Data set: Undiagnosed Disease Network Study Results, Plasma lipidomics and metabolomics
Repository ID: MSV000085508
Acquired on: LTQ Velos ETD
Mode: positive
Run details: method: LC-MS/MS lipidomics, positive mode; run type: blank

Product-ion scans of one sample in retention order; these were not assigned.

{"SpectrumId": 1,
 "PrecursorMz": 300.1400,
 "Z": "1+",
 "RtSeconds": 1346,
 "ms2": {"283.120": 1000, "282.141": 522, "272.128": 222, "269.948": 84, "265.249": 89, "258.187": 119, "254.259": 241, "241.078": 100, "240.015": 286, "238.954": 118, "229.112": 91, "194.173": 92, "186.090": 102, "127.014": 120}}

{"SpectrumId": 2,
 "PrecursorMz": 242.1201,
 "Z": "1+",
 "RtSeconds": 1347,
 "ms2": {"225.141": 786, "224.147": 940, "206.195": 113, "201.069": 61, "200.018": 169, "198.244": 80, "197.098": 107, "196.153": 115, "186.162": 86, "184.142": 215, "183.171": 98, "182.134": 1000, "169.008": 77, "144.035": 90}}

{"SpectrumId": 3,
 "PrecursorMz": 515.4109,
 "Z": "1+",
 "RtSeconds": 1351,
 "ms2": {"515.410": 11, "497.289": 14, "347.133": 108, "329.178": 1000, "160.939": 15, "142.946": 117, "114.941": 18}}

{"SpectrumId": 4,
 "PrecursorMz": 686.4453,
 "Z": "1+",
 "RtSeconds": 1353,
 "ms2": {"669.447": 971, "668.491": 1000, "667.622": 361, "657.461": 347, "656.457": 203, "628.566": 197, "626.074": 215, "601.051": 180, "523.474": 208}}

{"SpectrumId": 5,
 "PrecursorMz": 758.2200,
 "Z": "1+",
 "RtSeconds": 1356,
 "ms2": {"429.088": 188, "415.037": 576, "359.028": 491, "355.070": 505, "344.976": 159, "341.017": 747, "299.061": 660, "285.009": 123, "281.051": 1000, "239.095": 134, "225.043": 273, "221.084": 501, "149.045": 585, "147.065": 186}}

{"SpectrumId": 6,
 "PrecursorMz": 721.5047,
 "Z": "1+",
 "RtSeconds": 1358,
 "ms2": {"692.199": 535, "631.252": 483, "585.515": 541, "503.397": 496, "475.897": 544, "474.158": 527, "447.176": 493, "372.169": 1000, "371.161": 711, "265.019": 487, "197.075": 702, "192.223": 526, "170.012": 472, "123.042": 661}}

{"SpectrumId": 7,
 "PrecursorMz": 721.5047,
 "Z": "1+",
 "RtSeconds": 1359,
 "ms2": {"704.687": 288, "703.584": 1000, "702.510": 214, "694.618": 306, "685.437": 242, "675.569": 131, "663.435": 152, "662.774": 155, "661.333": 836, "647.382": 184, "637.268": 121, "636.311": 336, "605.370": 138, "385.203": 116}}

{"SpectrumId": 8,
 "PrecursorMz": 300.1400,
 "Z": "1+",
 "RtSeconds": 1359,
 "ms2": {"283.131": 943, "282.174": 1000, "264.297": 120, "258.959": 207, "257.199": 126, "253.983": 126, "250.157": 146, "242.059": 106, "240.946": 229, "240.238": 181, "238.108": 276, "222.180": 196, "168.086": 344, "138.018": 223}}

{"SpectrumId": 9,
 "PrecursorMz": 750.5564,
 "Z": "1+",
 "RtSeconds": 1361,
 "ms2": {"733.573": 369, "732.628": 1000, "731.544": 426, "723.641": 314, "715.587": 380, "714.729": 202, "713.998": 205, "692.391": 496, "690.411": 476, "689.587": 313, "687.542": 246, "664.934": 271, "663.480": 615, "662.247": 244}}

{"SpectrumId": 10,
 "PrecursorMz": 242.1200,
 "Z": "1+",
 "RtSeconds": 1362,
 "ms2": {"225.078": 223, "224.181": 1000, "214.131": 90, "206.179": 77, "200.045": 146, "199.151": 110, "197.244": 107, "196.246": 144, "183.238": 130, "182.023": 865, "181.102": 119, "171.219": 124, "133.090": 79, "123.084": 82}}

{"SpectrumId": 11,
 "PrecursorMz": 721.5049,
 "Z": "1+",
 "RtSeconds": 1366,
 "ms2": {"661.430": 807, "628.409": 415, "605.380": 626, "549.310": 577, "412.445": 407, "372.167": 824, "371.162": 1000, "293.113": 390, "255.120": 557, "171.966": 478, "151.148": 421, "137.056": 488, "120.890": 408, "92.009": 421}}

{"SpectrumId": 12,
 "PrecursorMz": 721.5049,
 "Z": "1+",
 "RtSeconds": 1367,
 "ms2": {"704.519": 389, "703.623": 1000, "702.669": 309, "694.664": 225, "686.706": 197, "685.347": 258, "675.502": 134, "665.477": 166, "663.387": 189, "661.329": 910, "636.208": 520, "633.362": 132, "533.239": 210, "432.717": 133}}
